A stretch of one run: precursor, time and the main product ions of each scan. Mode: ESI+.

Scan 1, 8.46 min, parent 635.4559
strong (>30%): 521.309 633.433
medium (5-30%): 98.988 122.096 123.099 245.118 311.154 363.173 411.209 468.813 511.154 522.303 523.318 524.324

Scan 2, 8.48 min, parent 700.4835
strong (>30%): 246.150 256.133 274.143 320.148 416.203 528.327 700.475
medium (5-30%): 228.138 292.152 302.138 417.209 588.346 640.454 641.460

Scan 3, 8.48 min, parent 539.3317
strong (>30%): 441.215 497.274 498.282
medium (5-30%): 112.031 113.026 160.105 198.030 215.127 347.837 363.788 369.202 442.220 499.282 537.333

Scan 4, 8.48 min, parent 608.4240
strong (>30%): 207.064 225.077 493.284 605.406 606.403 608.419
medium (5-30%): 105.070 161.055 179.073 281.048 355.073 495.278 545.380 546.385

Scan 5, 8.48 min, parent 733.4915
strong (>30%): 189.092 207.101 235.100 279.084 445.269 449.217 493.345 561.333 561.467 583.394 603.350 647.754 673.456 731.490

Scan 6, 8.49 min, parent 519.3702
strong (>30%): 251.044 407.241 519.369
medium (5-30%): 131.081 147.128 184.211 189.898 252.059 275.241 295.115 307.110 363.174 408.240 517.364

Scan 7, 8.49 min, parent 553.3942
strong (>30%): 108.091 158.958 161.051 185.996 268.171 311.298 313.179 314.191 357.168 370.213 550.622 551.352 551.623 553.398

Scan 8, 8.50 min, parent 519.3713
strong (>30%): 407.240 519.365
medium (5-30%): 295.112 408.241
weak (<5%): 225.178 228.235 233.117 238.966 251.046 277.103 330.172 407.096 409.244 517.350

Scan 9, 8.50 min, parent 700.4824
strong (>30%): 320.150 640.453 700.476
medium (5-30%): 201.126 228.140 229.121 256.134 274.144 302.138 317.176 416.207 528.326 529.335 588.348

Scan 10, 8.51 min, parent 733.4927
strong (>30%): 200.866 207.099 233.087 337.085 370.239 449.211 474.312 509.238 519.369 521.312 561.332 562.348 620.679 674.486

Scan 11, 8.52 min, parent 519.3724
strong (>30%): 407.239
medium (5-30%): 277.109 295.115 408.242 409.246 517.359 517.390
weak (<5%): 331.338 351.172 408.169 408.290 422.392 464.305 478.320

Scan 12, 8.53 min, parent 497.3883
strong (>30%): 109.065 153.055 181.050
medium (5-30%): 94.067 122.080 125.060 126.066 135.087 137.062 145.111 160.130 182.051 446.837 495.338

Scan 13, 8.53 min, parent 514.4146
strong (>30%): 181.050
medium (5-30%): 90.915 109.065 125.058 135.043 137.061 153.055 154.057 171.073 182.053 199.060 245.146 382.237 512.521

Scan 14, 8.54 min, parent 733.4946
strong (>30%): 150.126 226.952 233.077 279.089 449.208 509.217 561.340 562.337 621.357 622.363 673.463 674.463 730.510 731.525

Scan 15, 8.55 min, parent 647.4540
strong (>30%): 608.419 647.445
medium (5-30%): 423.199 535.320 536.321 538.333 609.421 645.492
weak (<5%): 405.190 481.354 517.315 603.400 610.410 645.404

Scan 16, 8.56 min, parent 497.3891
strong (>30%): 109.066 153.051 181.052
medium (5-30%): 86.945 137.065 222.899 236.137 242.201 291.104 363.797 383.211 383.228 384.219 495.351

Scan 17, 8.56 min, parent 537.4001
strong (>30%): 537.392
medium (5-30%): 112.117 123.116 152.152 175.107 187.113 198.139 259.129 284.886 368.372 370.217 384.142 534.825 535.306

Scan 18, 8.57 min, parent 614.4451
strong (>30%): 502.314 614.436
medium (5-30%): 240.958 390.191 503.317
weak (<5%): 168.936 227.196 281.075 316.118 391.192 392.195 446.257 447.251 504.316

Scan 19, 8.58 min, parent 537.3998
strong (>30%): 537.396
medium (5-30%): 69.942 111.123 145.013 221.141 225.169 226.956 236.153 251.810 313.690 369.209 505.451 534.499
weak (<5%): 103.010

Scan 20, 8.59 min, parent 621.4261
strong (>30%): 193.081 209.084 239.085 240.959 241.961 242.958 409.148 412.148 577.332 579.329 619.416
medium (5-30%): 447.270 578.330 581.336

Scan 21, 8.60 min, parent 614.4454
strong (>30%): 502.314 614.440
medium (5-30%): 240.956 390.191 409.146 503.319 504.320
weak (<5%): 186.950 283.051 372.184 391.204 428.235 559.378 577.341

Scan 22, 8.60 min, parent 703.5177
strong (>30%): 701.506 703.508
medium (5-30%): 228.139 256.139 320.145 375.183 376.183 459.310 460.332 487.316 589.368 589.398 591.387 700.476

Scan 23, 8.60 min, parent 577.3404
strong (>30%): 168.938 188.946 240.964 242.956 409.143 575.356 575.416 575.552 577.340
medium (5-30%): 261.136 516.913 525.336 543.820 573.458

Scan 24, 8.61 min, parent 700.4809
strong (>30%): 256.139 274.138 320.148 376.166 417.206 431.243 433.259 459.319 461.254 479.266 588.349 589.375 591.385 700.480

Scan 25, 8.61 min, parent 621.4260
strong (>30%): 240.961 242.961 409.146 577.336 579.333 619.417
medium (5-30%): 168.941 170.946 243.954 411.148 412.143 507.290 578.340 580.332

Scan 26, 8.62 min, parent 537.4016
strong (>30%): 537.395
weak (<5%): 123.122 145.016 226.111 230.145 262.879 280.723 291.692 318.802 369.208 374.989 401.901 482.833 486.421

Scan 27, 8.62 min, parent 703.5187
strong (>30%): 700.474 701.511 703.512
medium (5-30%): 175.074 228.138 431.239 459.322 460.298 461.254 589.376 591.381 592.390 647.446 701.434

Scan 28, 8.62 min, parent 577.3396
strong (>30%): 164.152 168.939 170.936 222.942 240.959 241.962 242.957 409.146 410.153 411.137 577.341
medium (5-30%): 196.952 199.121 291.808

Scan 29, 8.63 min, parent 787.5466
strong (>30%): 277.150 300.163 305.155 346.168 447.313 485.336 727.535 787.538
medium (5-30%): 328.145 402.186 461.212 537.394 705.548 783.824

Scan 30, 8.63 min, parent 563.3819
strong (>30%): 563.375
medium (5-30%): 264.087 287.989 315.127 327.333 451.255 457.171 462.296 469.483 523.390 561.030 561.383 561.389 561.865

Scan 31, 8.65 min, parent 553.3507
strong (>30%): 497.279
medium (5-30%): 257.135 296.323 313.176 441.212 441.290 442.213 466.276 498.286 499.299 550.630 551.319 551.355 551.633

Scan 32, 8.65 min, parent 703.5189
strong (>30%): 591.389 701.500 703.511
medium (5-30%): 131.051 218.115 320.142 431.258 459.317 479.258 480.265 589.387 592.390 594.428 700.470

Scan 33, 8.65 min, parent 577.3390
strong (>30%): 168.939 240.956 411.139 577.334
medium (5-30%): 92.130 170.936 186.951 198.938 241.958 242.959 247.192 373.237 409.143 574.433

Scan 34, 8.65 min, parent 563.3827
strong (>30%): 563.378
medium (5-30%): 108.081 109.096 177.097 248.860 259.188 274.107 501.406 505.287 509.290 542.401 561.340 561.390 561.407

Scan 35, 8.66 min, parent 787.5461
strong (>30%): 122.099 727.524 787.542
medium (5-30%): 272.166 282.156 295.175 306.198 310.141 328.157 329.169 464.234 537.382 574.350 703.437

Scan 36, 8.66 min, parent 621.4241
strong (>30%): 170.937 240.958 242.959 577.337 579.331 621.421
medium (5-30%): 168.939 409.146 410.155 411.139 455.195 507.287 578.339 580.330

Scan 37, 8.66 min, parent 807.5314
strong (>30%): 219.099 226.950 293.102 294.108 311.113 373.252 374.157 537.393 633.364 633.419 745.487 747.500 805.495 807.530

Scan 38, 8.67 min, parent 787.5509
strong (>30%): 787.543
medium (5-30%): 177.051 240.162 260.940 346.164 407.298 439.760 450.387 616.398 706.534 728.516 785.194 785.490 786.031

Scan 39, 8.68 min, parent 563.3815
strong (>30%): 563.378
medium (5-30%): 86.899 310.306 314.244 344.036 429.281 448.261 475.249 482.299 525.400 554.356 560.313 560.372 561.399

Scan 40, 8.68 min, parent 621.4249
strong (>30%): 240.962 242.958 409.150 579.328
medium (5-30%): 168.935 241.961 410.147 411.146 538.377 577.330 577.341 578.337 581.329 619.411

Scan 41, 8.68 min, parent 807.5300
strong (>30%): 139.041 226.956 273.077 293.097 294.131 300.165 311.114 313.197 367.178 532.018 537.382 737.512 747.510 805.518

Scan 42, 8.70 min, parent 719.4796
strong (>30%): 659.473 719.477
medium (5-30%): 175.137 181.081 230.142 248.759 282.097 285.125 607.342 608.337 655.431 658.451 659.881 665.076

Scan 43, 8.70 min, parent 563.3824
strong (>30%): 563.377
medium (5-30%): 149.131 179.070 213.173 214.864 282.279 283.276 309.146 310.315 339.166 551.557 554.852 561.400 561.437

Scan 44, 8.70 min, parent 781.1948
strong (>30%): 299.060 343.025 357.073 532.688 779.499 781.191
medium (5-30%): 122.100 123.103 235.246 239.148 266.090 295.125 300.059 493.982

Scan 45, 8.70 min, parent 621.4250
strong (>30%): 240.959 242.957 411.145 621.420
medium (5-30%): 168.938 170.935 241.962 244.954 409.144 537.397 577.332 578.324 579.331 619.408

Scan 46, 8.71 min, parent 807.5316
strong (>30%): 157.112 158.976 226.951 247.096 265.103 291.105 311.111 519.299 523.256 575.363 635.391 747.487 805.511 807.526

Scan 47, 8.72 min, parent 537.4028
strong (>30%): 537.395
weak (<5%): 95.087 105.004 109.108 127.108 369.207 370.209 371.228 376.331 401.737 495.363 510.948 533.781 535.391

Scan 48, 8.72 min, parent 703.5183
strong (>30%): 703.512
medium (5-30%): 133.068 185.126 246.110 359.199 438.292 479.267 536.401 562.860 591.393 646.378 647.447 650.431 701.504

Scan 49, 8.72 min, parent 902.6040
strong (>30%): 321.137 900.597 902.600
medium (5-30%): 285.114 286.181 303.129 314.170 331.117 349.132 388.163 423.213 840.588 842.569 899.596

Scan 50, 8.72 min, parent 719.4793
strong (>30%): 221.084 465.236 719.475
medium (5-30%): 150.112 154.962 178.117 266.125 267.081 279.154 536.281 599.425 605.384 607.344 649.437

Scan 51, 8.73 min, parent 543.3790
strong (>30%): 329.116 540.397 543.373
medium (5-30%): 102.853 149.136 161.134 165.025 182.943 234.991 259.027 327.181 327.304 403.119 541.392

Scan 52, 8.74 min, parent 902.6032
strong (>30%): 285.119 331.113 349.136 900.588 902.599
medium (5-30%): 257.117 303.125 423.210 477.316 673.403 730.456 842.567 899.603 900.910

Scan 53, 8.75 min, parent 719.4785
strong (>30%): 203.084 221.082 265.065 267.091 549.350 661.474 719.469
medium (5-30%): 103.907 120.085 205.119 247.060 463.816 589.835 607.333

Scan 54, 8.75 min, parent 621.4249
strong (>30%): 240.958 242.958 409.145 411.148 577.333 579.326 621.422
medium (5-30%): 168.940 170.934 188.948 222.948 410.153 412.153 578.338

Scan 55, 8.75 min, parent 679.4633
strong (>30%): 677.447 679.459
medium (5-30%): 115.096 166.085 173.083 191.073 217.105 383.144 413.264 521.361 537.377 538.404 621.422 645.755

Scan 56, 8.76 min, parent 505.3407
strong (>30%): 505.336
medium (5-30%): 140.080 267.094 285.243 306.091 308.205 331.653 346.210 355.151 371.244 422.769 461.235 467.380 502.427

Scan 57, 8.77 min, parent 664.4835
strong (>30%): 185.104 216.143 234.150 278.137 324.148 380.207 394.227 398.225 439.192 510.348 550.375 552.354 661.466 662.495

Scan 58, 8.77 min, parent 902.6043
strong (>30%): 902.603
medium (5-30%): 257.118 285.114 303.122 314.181 324.161 325.165 342.173 349.127 388.184 733.394 782.571 846.551 900.578

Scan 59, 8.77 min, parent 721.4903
strong (>30%): 267.085 607.338 719.473 721.488
medium (5-30%): 105.073 131.081 175.026 203.106 249.075 250.077 262.076 268.096 361.241 553.320

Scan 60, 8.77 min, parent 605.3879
strong (>30%): 147.118 486.381 537.394 538.405 539.395 603.401 603.445
medium (5-30%): 282.289 287.165 318.197 320.359 492.351 557.401 564.419

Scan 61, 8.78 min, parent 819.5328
strong (>30%): 231.099 259.096 278.113 305.104 316.156 323.112 420.199 535.246 648.398 759.511 761.474 816.564 816.572 817.554

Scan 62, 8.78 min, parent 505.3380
strong (>30%): 503.382 505.338
medium (5-30%): 162.096 187.830 209.032 237.108 247.239 364.214 376.810 397.233 482.417 502.382 503.319 503.437

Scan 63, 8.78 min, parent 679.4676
strong (>30%): 679.464
medium (5-30%): 122.099 219.967 260.156 399.137 438.292 439.242 537.394 590.449 633.253 640.722 646.940 670.430 677.450

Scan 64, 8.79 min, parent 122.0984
strong (>30%): 106.065 107.072
medium (5-30%): 58.950 64.884 92.047 108.069 108.141 120.084 122.095

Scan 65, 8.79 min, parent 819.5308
strong (>30%): 237.118 305.098 759.508 816.551 819.527
medium (5-30%): 191.107 231.100 259.094 283.118 323.115 445.280 705.403 760.499 817.575

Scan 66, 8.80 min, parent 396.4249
strong (>30%): 60.967 107.072 130.156 157.110 175.094 185.126 194.900 284.296 285.307 311.150 340.360 371.248 371.374 387.235

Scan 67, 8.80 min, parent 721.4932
strong (>30%): 221.083 719.468 721.487
medium (5-30%): 153.114 177.094 193.115 262.115 278.184 281.935 403.295 465.343 607.374 658.453 685.435

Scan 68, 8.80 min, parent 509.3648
strong (>30%): 397.232 507.320 507.348
medium (5-30%): 123.077 129.987 141.048 156.066 171.060 183.103 195.070 227.130 260.246 398.236 468.280

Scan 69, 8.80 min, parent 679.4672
strong (>30%): 679.465
medium (5-30%): 398.243 439.208 440.227 455.177 533.336 550.356 595.480 609.569 619.193 676.488 677.448 677.491 677.943

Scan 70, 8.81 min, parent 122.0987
strong (>30%): 106.066 107.074 122.099
medium (5-30%): 45.995 65.031 83.896 92.053 103.059 104.051 107.006 108.076 109.006 119.067 120.085

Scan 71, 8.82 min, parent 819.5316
strong (>30%): 231.100 259.100 265.107 283.118 305.103 323.109 453.257 647.371 756.517 759.497 760.514 816.063 816.552 817.553

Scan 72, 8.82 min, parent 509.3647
strong (>30%): 506.343 507.328 509.363
medium (5-30%): 109.987 128.097 129.985 133.091 134.108 190.873 285.104 302.169 305.952 397.238 469.338

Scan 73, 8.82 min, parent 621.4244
strong (>30%): 226.951 240.959 311.299 619.385 619.434 619.461
medium (5-30%): 82.046 112.046 172.045 238.068 279.141 411.149 577.348 580.345

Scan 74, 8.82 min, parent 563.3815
strong (>30%): 563.380
medium (5-30%): 122.096 158.969 184.896 210.124 226.954 283.279 311.298 348.224 348.290 517.442 523.012 560.358 561.402

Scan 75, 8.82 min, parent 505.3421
strong (>30%): 119.086 143.087 185.885 209.864 220.047 272.133 288.157 301.225 345.266 362.158 390.877 447.292 503.339 503.420

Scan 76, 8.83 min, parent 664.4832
strong (>30%): 189.152 260.125 278.144 334.200 335.202 372.260 438.240 439.207 495.272 496.269 510.340 552.355 553.342 662.487

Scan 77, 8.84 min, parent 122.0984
strong (>30%): 61.894 92.050 106.066 107.077 108.077 120.083
medium (5-30%): 110.062 122.096

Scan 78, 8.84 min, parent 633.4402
strong (>30%): 123.110 226.954 265.966 290.131 320.866 373.222 393.183 415.192 521.307 522.324 523.329 630.477 631.447 631.532

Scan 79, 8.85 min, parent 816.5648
strong (>30%): 175.073 199.079 213.092 231.105 259.096 277.109 281.097 305.101 306.116 323.116 475.225 644.411 756.530 760.496

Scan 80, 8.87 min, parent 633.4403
strong (>30%): 631.442 633.434
medium (5-30%): 158.961 185.129 236.989 263.147 411.199 465.255 465.833 494.230 521.313 523.326 587.855 631.507

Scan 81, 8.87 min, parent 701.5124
strong (>30%): 181.947 299.005 302.183 403.187 459.321 496.343 583.881 589.357 633.464 637.593 645.368 698.478 698.979 699.489

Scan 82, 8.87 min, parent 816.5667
strong (>30%): 215.115 259.097 287.095 293.175 323.113 644.424 756.543 759.502 814.549 816.559
medium (5-30%): 115.072 213.097 219.101 277.106

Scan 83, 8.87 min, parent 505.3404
strong (>30%): 505.341
medium (5-30%): 102.090 113.085 120.986 158.964 168.002 171.127 177.120 201.165 305.674 323.203 397.240 502.271 503.310

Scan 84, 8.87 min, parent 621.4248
strong (>30%): 170.165 222.950 240.763 240.957 242.964 313.997 409.154 566.333 579.328 585.354 591.896 619.385 619.430 619.482

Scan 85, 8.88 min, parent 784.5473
strong (>30%): 122.098
medium (5-30%): 106.067 107.076 123.096 124.089 226.952 361.211 383.142 440.213 495.262 496.266 496.853 551.325 552.341

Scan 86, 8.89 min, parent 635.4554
strong (>30%): 633.430 635.448
medium (5-30%): 129.991 158.964 163.121 226.950 349.190 446.210 521.302 522.311 523.317 524.333 553.302 566.373

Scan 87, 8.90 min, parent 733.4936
strong (>30%): 621.364 673.454 733.484
medium (5-30%): 205.086 207.100 233.084 235.098 261.080 279.086 451.240 453.167 561.328 622.399 689.446

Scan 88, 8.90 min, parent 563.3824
strong (>30%): 563.379
medium (5-30%): 109.066 165.161 226.949 282.277 293.101 355.057 361.045 493.221 518.071 527.125 560.388 561.339 561.400

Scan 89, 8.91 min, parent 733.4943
strong (>30%): 187.075 205.087 207.105 217.088 249.114 261.074 279.085 297.092 621.352 622.375 647.411 673.466 688.429 690.447

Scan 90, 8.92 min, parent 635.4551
strong (>30%): 96.058 158.958 226.956 353.229 409.177 411.201 521.310 523.321 633.406 633.454
medium (5-30%): 227.211 345.262 524.321 611.486

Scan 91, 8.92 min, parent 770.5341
strong (>30%): 108.082 109.078
medium (5-30%): 51.932 105.110 226.954 429.177 496.264 551.300 608.404 685.441 686.448 727.400 765.152 768.255

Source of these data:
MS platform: maXis
Dose: 10 µM
Run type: standard
Extract: methanol
Dataset: NIH Pharmacologically Active Library
Repository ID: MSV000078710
